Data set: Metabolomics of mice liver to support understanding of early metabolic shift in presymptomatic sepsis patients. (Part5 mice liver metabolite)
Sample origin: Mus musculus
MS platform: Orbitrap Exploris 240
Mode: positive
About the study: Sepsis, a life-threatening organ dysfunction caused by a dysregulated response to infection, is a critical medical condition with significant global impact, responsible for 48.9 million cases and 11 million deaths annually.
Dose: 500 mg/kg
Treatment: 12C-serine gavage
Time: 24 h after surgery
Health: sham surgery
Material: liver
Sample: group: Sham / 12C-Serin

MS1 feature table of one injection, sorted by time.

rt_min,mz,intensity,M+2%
6.29,560.666,2.5e5,-
6.29,749.382,2.1e5,-
6.30,694.985,1.5e6,-
6.30,695.186,1.5e6,-
6.30,701.373,1.4e6,-
6.30,576.160,1.4e6,-
6.30,606.323,1.3e6,-
6.30,625.003,1.2e6,-
6.30,701.573,1.2e6,-
6.30,701.773,1.1e6,-
6.30,482.774,1.0e6,-
6.30,463.775,9.1e5,-
6.30,215.139,8.9e5,-
6.30,695.386,7.7e5,-
6.30,329.218,7.4e5,-
6.30,348.138,6.7e5,-
6.30,701.973,6.2e5,-
6.30,708.049,5.6e5,-
6.30,694.785,4.9e5,-
6.30,478.941,4.9e5,-
6.30,695.587,4.2e5,-
6.30,584.812,3.9e5,-
6.30,579.324,3.7e5,-
6.30,574.703,3.5e5,-
6.30,584.644,3.3e5,-
6.30,872.476,2.9e5,-
6.30,798.414,2.8e5,-
6.30,187.144,2.4e5,-
6.31,722.407,2.0e6,-
6.31,648.681,1.2e6,-
6.31,808.451,9.8e5,-
6.31,701.172,8.9e5,-
6.31,868.729,8.6e5,-
6.31,293.150,8.4e5,-
6.31,527.355,7.8e5,-
6.31,482.609,7.7e5,-
6.31,868.479,7.3e5,-
6.31,486.309,6.4e5,-
6.31,876.463,6.2e5,-
6.31,321.851,6.1e5,-
